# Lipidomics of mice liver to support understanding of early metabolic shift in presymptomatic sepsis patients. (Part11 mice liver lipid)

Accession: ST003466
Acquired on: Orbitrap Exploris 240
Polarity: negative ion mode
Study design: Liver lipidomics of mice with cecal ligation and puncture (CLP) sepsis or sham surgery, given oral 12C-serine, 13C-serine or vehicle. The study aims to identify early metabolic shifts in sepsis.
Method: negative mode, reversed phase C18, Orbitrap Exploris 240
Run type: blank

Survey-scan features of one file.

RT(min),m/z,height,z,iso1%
13.24,624.794,2.5e4,-,-
13.25,609.329,5.2e4,-,-
13.25,391.031,3.9e4,-,-
13.25,344.885,3.3e4,-,-
13.25,216.780,2.8e4,-,-
13.26,582.819,2.7e4,-,-
13.27,378.275,4.3e4,-,-
13.27,340.203,2.7e4,-,-
13.28,449.312,4.6e4,-,-
13.28,469.870,3.4e4,-,-
13.28,396.891,2.7e4,-,-
13.28,214.849,2.5e4,-,-
13.29,650.801,4.1e4,-,-
13.30,543.224,4.8e4,-,-
13.30,208.977,4.6e4,-,-
13.30,440.909,3.2e4,-,-
13.30,228.903,3.1e4,-,-
13.30,407.187,2.6e4,-,-
13.32,593.853,4.1e4,-,-
13.32,439.888,3.4e4,-,-
13.33,507.294,5.5e4,-,-
13.33,491.243,3.2e4,-,-
13.34,556.807,3.5e4,-,-
13.35,588.825,3.0e4,-,-
13.36,495.220,4.2e4,-,-
13.36,243.955,3.7e4,-,-
13.36,493.111,3.3e4,-,-
13.36,718.787,3.3e4,-,-
13.37,677.544,4.2e4,-,-
13.37,460.104,3.8e4,-,-
13.37,300.004,3.8e4,-,-
13.37,604.870,2.9e4,-,-
13.37,203.978,2.7e4,-,-
13.37,289.938,2.6e4,-,-
13.38,636.820,4.1e4,-,-
13.38,630.808,3.1e4,-,-
13.39,728.812,4.8e4,-,-
13.39,582.816,3.4e4,-,-
13.40,622.534,4.1e4,-,-
13.40,227.493,4.1e4,-,-
13.40,243.947,3.5e4,-,-
13.40,589.841,3.1e4,-,-
13.40,766.783,2.6e4,-,-
13.41,389.891,3.4e4,-,-
13.41,617.226,3.4e4,-,-
13.41,280.905,3.2e4,-,-
13.41,332.921,2.6e4,-,-
13.42,467.189,5.2e4,-,-
13.42,579.334,4.1e4,-,-
13.42,622.856,3.5e4,-,-
13.42,848.813,3.4e4,-,-
13.42,223.985,2.6e4,-,-
13.44,317.892,4.4e4,-,-
13.44,698.795,3.8e4,-,-
13.44,374.846,3.4e4,-,-
13.44,310.870,2.6e4,-,-
13.45,334.897,2.9e4,-,-
13.45,212.929,2.8e4,-,-
13.45,488.821,2.5e4,-,-
13.46,610.560,5.1e4,-,-
13.46,355.158,3.8e4,-,-
13.46,452.863,2.9e4,-,-
13.48,628.873,3.9e4,-,-
13.48,426.848,3.8e4,-,-
13.48,696.794,3.8e4,-,-
13.48,227.496,2.9e4,-,-
13.49,462.879,5.3e4,-,-
13.49,618.844,3.6e4,-,-
13.49,550.857,3.1e4,-,-
13.50,509.236,3.3e4,-,-
13.50,458.863,2.6e4,-,-
13.51,311.944,2.9e4,-,-
13.52,718.786,4.4e4,-,-
13.52,229.874,4.1e4,-,-
13.52,348.984,3.9e4,-,-
13.52,244.895,3.7e4,-,-
13.52,208.936,3.4e4,-,-
13.52,233.155,2.9e4,-,-
13.53,724.800,4.5e4,-,-
13.53,290.873,4.2e4,-,-
13.53,389.891,3.6e4,-,-
13.53,790.783,3.4e4,-,-
13.53,246.965,3.3e4,-,-
13.53,695.546,3.0e4,-,-
13.53,309.174,2.8e4,-,-
13.53,296.881,2.7e4,-,-
13.54,618.221,4.4e4,-,-
13.54,354.909,2.9e4,-,-
13.55,1318.275,4.0e4,-,-
13.57,525.866,4.7e4,-,-
13.57,208.977,3.3e4,-,-
13.57,444.105,3.1e4,-,-
13.57,621.380,2.9e4,-,-
13.57,334.897,2.8e4,-,-
13.58,554.869,3.8e4,-,-
13.58,376.903,3.3e4,-,-
13.58,692.781,3.1e4,-,-
13.58,219.950,2.8e4,-,-
13.59,456.862,3.5e4,-,-
13.59,842.795,3.4e4,-,-
